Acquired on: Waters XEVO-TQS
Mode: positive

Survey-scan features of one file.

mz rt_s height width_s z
144.664 1106 1.2e7 124 -
313.701 1106 1.2e7 91 -
123.158 1106 1.0e7 66 -
122.774 1106 1.0e7 75 -
312.229 1107 1.3e8 107 -
313.061 1107 4.5e7 96 -
95.124 1107 1.3e7 128 -
284.771 1107 9.6e6 27 -
284.067 1108 2.7e7 103 -
352.744 1108 1.6e7 119 -
80.722 1108 1.2e7 133 -
81.042 1108 1.2e7 132 -
106.965 1108 1.0e7 41 -
285.219 1108 9.8e6 35 -
70.802 1108 9.5e6 28 -
313.189 1109 4.7e7 89 -
312.933 1109 4.1e7 96 -
313.573 1109 2.6e7 88 -
366.825 1109 2.4e7 122 -
133.079 1109 1.5e7 134 -
144.728 1109 1.3e7 129 -
147.032 1109 1.2e7 139 -
368.425 1109 1.1e7 100 -
133.271 1109 9.7e6 33 -
224.862 1109 9.5e6 21 -
311.781 1110 1.2e8 92 -
99.796 1110 5.3e7 104 -
312.997 1110 4.4e7 95 -
99.604 1110 4.1e7 93 -
99.540 1110 3.5e7 93 -
394.988 1110 1.2e7 107 -
94.676 1110 1.1e7 127 -
394.732 1110 1.1e7 61 -
135.063 1110 1.0e7 100 -
367.593 1110 9.5e6 17 -
312.165 1111 1.3e8 104 -
99.668 1111 4.7e7 101 -
99.476 1111 2.3e7 77 -
94.740 1111 1.2e7 125 -
255.968 1111 1.2e7 19 -
214.365 1111 1.2e7 146 -
213.725 1111 1.2e7 125 -
109.205 1111 1.1e7 126 -
256.353 1111 1.0e7 18 -
105.108 1111 1.0e7 76 -
255.840 1111 9.9e6 36 -
612.285 1111 9.8e6 34 -
105.044 1111 9.6e6 91 -
69.074 1111 9.5e6 33 -
312.549 1112 1.1e8 95 -
331.751 1112 3.2e7 103 -
284.323 1112 2.3e7 105 -
332.583 1112 1.9e7 103 -
333.223 1112 1.4e7 114 -
213.981 1112 1.3e7 142 -
145.112 1112 1.3e7 103 -
213.917 1112 1.3e7 151 -
256.224 1112 1.3e7 41 -
255.904 1112 1.1e7 33 -
256.096 1112 9.8e6 41 -
284.835 1112 9.7e6 61 -
367.529 1112 9.6e6 65 -
284.131 1113 2.8e7 103 -
332.519 1113 2.6e7 102 -
283.747 1113 2.1e7 92 -
224.926 1113 1.1e7 57 -
144.536 1113 1.1e7 98 -
232.927 1113 1.0e7 6 -
106.004 1113 9.5e6 23 -
312.101 1114 1.3e8 107 -
312.293 1114 1.3e8 106 -
311.845 1114 1.3e8 91 -
311.717 1114 8.9e7 88 -
332.007 1114 4.4e7 97 -
331.943 1114 4.1e7 103 -
367.017 1114 2.7e7 127 -
144.984 1114 1.4e7 129 -
145.048 1114 1.2e7 120 -
104.788 1114 1.1e7 25 -
311.909 1115 1.3e8 98 -
333.031 1115 1.4e7 107 -
367.721 1115 1.0e7 94 -
612.029 1115 9.8e6 48 -
332.391 1116 3.9e7 94 -
278.818 1116 1.8e7 141 -
333.159 1116 1.4e7 97 -
95.188 1116 1.3e7 131 -
612.221 1116 9.6e6 31 -
99.860 1117 5.7e7 93 -
99.732 1117 4.8e7 93 -
332.327 1117 4.4e7 95 -
312.741 1117 4.4e7 99 -
284.515 1117 1.8e7 106 -
332.967 1117 1.2e7 112 -
147.096 1117 1.1e7 136 -
284.707 1117 1.1e7 86 -
612.157 1117 1.1e7 51 -
284.899 1117 9.8e6 21 -
312.165 1118 1.3e8 104 -
100.052 1118 5.9e7 94 -
